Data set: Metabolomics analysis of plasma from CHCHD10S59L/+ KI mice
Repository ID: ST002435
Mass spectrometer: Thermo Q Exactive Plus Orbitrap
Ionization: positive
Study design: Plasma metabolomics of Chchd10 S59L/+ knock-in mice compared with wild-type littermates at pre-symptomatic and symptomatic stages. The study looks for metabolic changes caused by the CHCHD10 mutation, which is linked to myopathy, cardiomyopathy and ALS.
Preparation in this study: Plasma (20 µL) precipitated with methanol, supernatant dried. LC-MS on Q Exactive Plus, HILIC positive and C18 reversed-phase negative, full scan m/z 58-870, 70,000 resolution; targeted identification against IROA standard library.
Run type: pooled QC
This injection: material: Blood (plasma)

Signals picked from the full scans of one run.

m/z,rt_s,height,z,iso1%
114.092,943,4.7e5,-,-
126.103,943,4.6e5,1,7
60.045,944,5.1e5,-,-
302.726,944,4.5e5,2,38
124.087,945,3.8e5,-,-
60.045,947,3.3e5,-,-
147.113,948,2.6e6,-,-
326.222,950,4.0e5,2,34
60.045,952,4.7e5,-,-
177.087,954,4.5e5,-,-
227.114,956,7.6e5,1,10
74.061,956,4.8e5,-,-
60.045,958,4.8e5,-,-
60.045,959,3.3e5,-,-
104.108,960,6.5e5,1,6
100.076,960,3.6e5,-,-
188.176,961,8.3e5,1,13
112.076,968,5.5e5,-,-
74.061,970,4.8e5,-,-
383.736,979,4.0e5,2,41
376.728,980,4.8e5,-,-
60.045,983,5.7e5,-,-
125.000,984,7.0e5,-,-
132.066,984,3.4e5,-,-
336.088,984,2.1e6,1,9
61.041,984,6.0e5,-,-
114.092,984,5.3e5,-,-
98.985,984,4.7e5,-,-
534.188,984,5.0e5,2,34
794.301,984,3.9e5,1,38
296.067,984,2.1e6,1,9
553.170,984,6.5e5,1,24
277.084,984,3.5e5,-,-
58.066,984,3.4e5,-,-
405.636,984,3.3e5,2,30
158.154,985,4.8e5,-,-
184.074,985,9.4e5,1,5
61.041,985,6.0e5,-,-
102.092,985,3.8e5,-,-
357.028,985,5.8e5,-,-
744.207,986,4.8e5,-,-
195.123,986,3.3e5,-,-
120.102,986,3.6e5,-,-
199.127,989,7.7e5,-,-
161.129,992,3.5e5,1,12
70.066,995,3.6e5,-,-
60.045,1000,4.1e5,-,-
102.092,1004,3.4e5,-,-
60.045,1005,4.2e5,-,-
156.150,1006,3.4e5,-,-
60.045,1010,4.9e5,-,-
70.066,1011,3.9e5,-,-
112.076,1012,5.3e5,-,-
382.248,1017,3.9e5,2,44
175.145,1018,1.6e6,1,8
102.092,1019,3.4e5,-,-
74.061,1021,5.2e5,-,-
60.045,1023,4.6e5,-,-
184.074,1028,2.0e6,1,6
336.659,1031,5.8e5,2,36
60.045,1032,4.6e5,-,-
375.240,1037,3.8e5,1,9
60.045,1038,4.4e5,-,-
368.233,1041,7.8e5,2,38
74.061,1041,4.8e5,-,-
70.066,1044,3.3e5,-,-
320.219,1047,3.5e5,1,18
132.077,1049,5.6e5,-,-
303.885,1049,2.6e6,1,6
162.113,1049,1.2e6,-,-
223.989,1049,9.9e5,-,-
258.111,1049,8.7e5,1,10
186.957,1049,8.7e5,-,-
494.813,1049,7.8e5,1,17
128.951,1049,7.2e5,-,-
471.797,1049,6.8e5,1,15
204.124,1049,6.7e5,1,10
144.102,1049,6.0e5,1,7
470.813,1049,5.8e5,1,11
169.978,1049,5.5e5,-,-
116.082,1049,5.2e5,-,-
200.973,1049,4.6e5,-,-
113.964,1049,4.1e5,-,-
453.786,1049,3.8e5,1,16
74.072,1049,3.8e5,-,-
182.986,1049,3.8e5,-,-
114.067,1049,3.4e5,-,-
160.134,1049,3.4e5,-,-
299.890,1049,3.4e5,-,-
301.889,1049,3.4e5,-,-
112.076,1050,4.7e5,-,-
141.984,1050,4.6e5,-,-
361.225,1053,1.1e6,2,40
170.118,1054,3.8e5,-,-
199.988,1054,3.4e5,-,-
114.092,1054,4.5e5,-,-
184.986,1055,9.5e5,1,5
158.962,1055,5.8e5,-,-
143.959,1055,3.5e5,-,-
139.988,1056,1.2e6,1,5
